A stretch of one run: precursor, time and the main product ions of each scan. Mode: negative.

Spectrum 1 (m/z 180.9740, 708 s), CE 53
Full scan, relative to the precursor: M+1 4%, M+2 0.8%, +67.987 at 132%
75.776 : 7
91.976 : 18
99.158 : 6
103.343 : 7
112.987 : 100
175.609 : 8

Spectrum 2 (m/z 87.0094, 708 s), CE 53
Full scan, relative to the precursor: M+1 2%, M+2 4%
52.233 : 15
60.832 : 16
82.435 : 17
87.009 : 100

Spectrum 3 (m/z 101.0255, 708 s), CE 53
59.014 : 41
71.014 : 44
73.030 : 100
77.915 : 26
101.026 : 56

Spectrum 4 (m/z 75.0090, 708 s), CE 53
50.352 : 9
60.345 : 8
61.035 : 8
75.009 : 100

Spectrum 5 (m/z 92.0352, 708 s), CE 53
55.468 : 12
56.534 : 11
72.556 : 14
78.292 : 14
82.727 : 13
85.954 : 16
92.035 : 100

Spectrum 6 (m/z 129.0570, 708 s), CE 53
50.120 : 75
59.061 : 86
60.412 : 80
74.949 : 80
108.289 : 100

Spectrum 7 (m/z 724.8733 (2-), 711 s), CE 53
112.987 : 100
180.974 : 7
248.961 : 4
316.947 : 8
384.936 : 6
452.922 : 29
520.911 : 18
588.898 : 41
656.884 : 8
724.867 : 4

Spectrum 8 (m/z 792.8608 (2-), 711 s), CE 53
112.987 : 100
180.974 : 13
248.961 : 9
277.389 : 2
316.946 : 5
367.140 : 2
384.937 : 11
429.538 : 2
446.296 : 2
452.923 : 9
463.797 : 2
520.910 : 51
588.897 : 36
656.887 : 64
724.873 : 13
738.878 : 2
792.860 : 10
843.804 : 2
860.846 : 3
928.846 : 2
996.829 : 3
1200.792 : 3

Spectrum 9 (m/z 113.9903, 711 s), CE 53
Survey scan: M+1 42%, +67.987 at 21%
54.217 : 36
59.763 : 43
60.566 : 42
68.660 : 44
71.363 : 39
74.985 : 39
79.191 : 46
85.838 : 54
91.977 : 100
97.992 : 57

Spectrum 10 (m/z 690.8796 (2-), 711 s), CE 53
112.987 : 100
139.199 : 11
164.087 : 13
167.333 : 13
180.974 : 14
285.235 : 12
353.129 : 12
452.926 : 14
501.184 : 14
588.901 : 15

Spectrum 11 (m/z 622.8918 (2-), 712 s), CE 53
91.974 : 100
101.806 : 26
241.803 : 28
247.508 : 25
411.390 : 29
457.998 : 26
512.944 : 25
796.315 : 28

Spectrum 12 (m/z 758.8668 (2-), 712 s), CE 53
112.987 : 100
180.974 : 10
200.353 : 8
203.426 : 8
218.413 : 7
242.728 : 8
248.961 : 18
316.948 : 18
319.964 : 7
404.734 : 7
452.924 : 17
523.625 : 9
588.901 : 15
656.888 : 14
724.876 : 17
792.856 : 10
835.013 : 8
860.849 : 13
928.828 : 15
1064.784 : 11
1409.307 : 8

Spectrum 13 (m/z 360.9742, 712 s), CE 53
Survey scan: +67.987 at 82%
89.025 : 100
91.977 : 28
142.065 : 23
348.351 : 26

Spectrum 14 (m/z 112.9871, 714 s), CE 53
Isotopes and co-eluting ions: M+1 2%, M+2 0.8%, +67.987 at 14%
70.027 : 66
84.991 : 100
91.971 : 63
91.976 : 77

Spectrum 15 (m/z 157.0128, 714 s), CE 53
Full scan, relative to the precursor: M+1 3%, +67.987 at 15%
54.953 : 2
79.950 : 2
89.025 : 100
113.082 : 2
129.076 : 2
135.919 : 2

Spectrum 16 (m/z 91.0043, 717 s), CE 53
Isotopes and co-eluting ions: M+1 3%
63.717 : 93
63.998 : 100
69.903 : 89
78.711 : 88

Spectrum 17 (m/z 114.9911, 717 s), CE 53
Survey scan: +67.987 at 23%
70.768 : 84
70.841 : 80
74.966 : 88
77.516 : 100
82.050 : 85

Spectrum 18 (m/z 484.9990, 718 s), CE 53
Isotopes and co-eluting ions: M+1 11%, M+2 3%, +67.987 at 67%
58.030 : 4
74.025 : 5
84.046 : 9
112.987 : 36
127.053 : 23
145.063 : 100
167.045 : 21
213.050 : 10
235.031 : 8
248.960 : 23
349.025 : 30
371.005 : 5
394.262 : 6
417.013 : 9
438.994 : 12

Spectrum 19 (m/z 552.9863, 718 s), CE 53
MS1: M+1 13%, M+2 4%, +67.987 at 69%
52.937 : 9
91.975 : 21
112.987 : 49
128.906 : 13
145.063 : 100
159.031 : 11
159.878 : 13
167.044 : 30
316.949 : 25
417.013 : 25

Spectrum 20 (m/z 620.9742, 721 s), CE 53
65.909 : 32
91.976 : 100

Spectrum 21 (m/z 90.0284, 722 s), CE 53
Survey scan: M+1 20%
55.080 : 4
85.648 : 4
90.028 : 100

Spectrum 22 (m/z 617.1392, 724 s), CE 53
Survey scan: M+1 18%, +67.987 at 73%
91.971 : 58
91.977 : 60
145.063 : 100
250.968 : 32
381.102 : 32

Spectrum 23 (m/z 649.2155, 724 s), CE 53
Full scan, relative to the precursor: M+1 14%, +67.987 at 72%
53.556 : 53
54.576 : 53
59.287 : 46
145.063 : 100
146.196 : 59
167.573 : 57
407.404 : 55

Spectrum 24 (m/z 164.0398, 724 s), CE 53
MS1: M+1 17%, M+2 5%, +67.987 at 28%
60.975 : 45
63.962 : 100
72.009 : 18
76.971 : 65
79.958 : 64
100.041 : 67
164.040 : 60

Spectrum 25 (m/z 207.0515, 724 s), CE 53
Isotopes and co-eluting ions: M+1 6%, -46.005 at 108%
51.509 : 69
59.291 : 68
64.284 : 77
78.549 : 72
92.842 : 83
98.683 : 83
111.967 : 70
147.537 : 78
161.435 : 77
168.343 : 77
205.218 : 100

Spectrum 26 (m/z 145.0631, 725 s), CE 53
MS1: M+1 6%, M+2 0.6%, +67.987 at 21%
50.672 : 41
73.400 : 59
81.826 : 54
119.807 : 49
129.057 : 100
130.041 : 76

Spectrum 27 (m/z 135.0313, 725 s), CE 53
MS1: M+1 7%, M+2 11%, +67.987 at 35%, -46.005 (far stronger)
59.014 : 10
72.993 : 22
75.009 : 100
135.031 : 48

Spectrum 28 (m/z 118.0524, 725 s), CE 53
72.009 : 66
73.052 : 9
74.025 : 100
87.897 : 9
118.052 : 31

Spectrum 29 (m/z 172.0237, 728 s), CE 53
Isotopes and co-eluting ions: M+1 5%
72.009 : 22
74.025 : 41
104.037 : 100
132.530 : 2
149.403 : 2

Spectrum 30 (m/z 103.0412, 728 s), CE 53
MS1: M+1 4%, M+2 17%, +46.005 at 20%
57.035 : 85
57.927 : 32
59.014 : 58
73.030 : 59
103.041 : 100

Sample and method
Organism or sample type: Rattus norvegicus
Acquired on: Thermo Q Exactive Orbitrap
Treatment: fluoxetine
Material: serum
Time: 3 weeks treatment
Health: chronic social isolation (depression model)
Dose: 15 mg/kg/day
Run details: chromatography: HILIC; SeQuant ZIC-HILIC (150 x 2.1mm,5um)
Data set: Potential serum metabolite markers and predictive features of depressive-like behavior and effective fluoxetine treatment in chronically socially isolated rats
